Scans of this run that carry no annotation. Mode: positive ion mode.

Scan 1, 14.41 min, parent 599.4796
90.9751 / 0.12
95.0885 / 0.13
136.1063 / 0.12
150.1253 / 0.31
151.1298 / 0.11
172.1147 / 0.11
190.0815 / 0.11
211.1104 / 0.12
234.1427 / 0.15
254.2879 / 0.11
327.3109 / 0.13
331.3813 / 0.11
362.9229 / 0.18
394.1700 / 0.20
395.1773 / 0.13
404.9229 / 0.12
419.3705 / 0.12
424.3247 / 0.11
532.4626 / 0.20
533.4636 / 0.16
534.5153 / 0.21
555.4402 / 0.14
557.3599 / 0.12
559.4950 / 0.13
560.2155 / 0.11
560.4039 / 0.11
582.5015 / 0.24
596.4290 / 0.22
596.4837 / 0.19
596.6322 / 0.14
597.3257 / 0.17
597.4572 / 0.57
597.5200 / 0.18
597.5986 / 0.22
597.8677 / 0.12
599.4827 / 1.00

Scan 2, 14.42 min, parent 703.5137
136.1114 / 0.01
150.1268 / 0.04
158.9629 / 0.03
184.0768 / 0.01
226.9533 / 0.06
240.1957 / 0.01
262.1332 / 0.02
314.1490 / 0.01
333.1406 / 0.01
334.2083 / 0.01
335.2197 / 0.02
352.1729 / 0.01
367.1344 / 0.02
384.1514 / 0.01
461.2524 / 0.02
474.5680 / 0.01
479.2618 / 0.04
480.2662 / 0.04
481.2798 / 0.01
517.3123 / 0.01
563.5519 / 0.01
563.5667 / 0.02
566.8856 / 0.01
567.6845 / 0.01
591.3862 / 0.21
592.3895 / 0.07
593.3878 / 0.03
635.5167 / 0.01
659.6991 / 0.01
687.3142 / 0.01
694.4861 / 0.01
699.5978 / 0.01
700.6086 / 0.01
700.6675 / 0.02
701.5347 / 0.07
703.5111 / 1.00

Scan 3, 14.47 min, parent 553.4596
95.0828 / 0.06
151.1323 / 0.05
158.9600 / 0.05
173.0811 / 0.06
203.1001 / 0.05
212.2397 / 0.05
217.1064 / 0.05
226.9588 / 0.05
254.2855 / 0.06
264.2698 / 0.13
265.2604 / 0.05
270.3097 / 0.07
278.2927 / 0.07
282.2792 / 0.05
286.1494 / 0.05
293.1743 / 0.06
298.3471 / 0.06
311.2564 / 0.05
352.8957 / 0.06
378.3191 / 0.06
436.4799 / 0.06
492.5414 / 0.06
508.5433 / 0.06
509.3718 / 0.09
510.4843 / 0.05
512.4194 / 0.05
513.4076 / 0.05
535.5284 / 0.05
550.4306 / 0.06
550.5355 / 0.09
550.6293 / 0.49
551.4327 / 0.05
551.5444 / 0.06
551.6274 / 0.35
551.8018 / 0.06
553.4576 / 1.00

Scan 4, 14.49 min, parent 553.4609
111.0819 / 0.04
139.1324 / 0.04
158.9658 / 0.08
189.0320 / 0.06
216.9185 / 0.05
226.2169 / 0.05
226.9563 / 0.05
236.1751 / 0.06
239.2312 / 0.05
264.2688 / 0.07
294.9411 / 0.05
298.3379 / 0.05
300.2977 / 0.04
322.0036 / 0.05
352.8972 / 0.05
356.3392 / 0.04
403.0307 / 0.06
420.9024 / 0.04
451.5211 / 0.04
483.0204 / 0.05
511.3978 / 0.09
512.3892 / 0.07
513.4155 / 0.09
515.2473 / 0.04
516.5175 / 0.04
520.5963 / 0.07
534.5230 / 0.09
540.8788 / 0.04
550.5204 / 0.12
550.6318 / 0.31
551.3290 / 0.04
551.3640 / 0.09
551.4085 / 0.04
551.5354 / 0.10
551.6326 / 0.19
553.4568 / 1.00

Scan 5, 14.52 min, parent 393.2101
158.9584 / 0.09
226.9512 / 0.07
264.2650 / 0.09
350.2989 / 0.07
391.3121 / 0.06
393.2087 / 1.00

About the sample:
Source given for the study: mixed oral bacterial isolates
Acquired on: maXis
Material: biofilm extract
Data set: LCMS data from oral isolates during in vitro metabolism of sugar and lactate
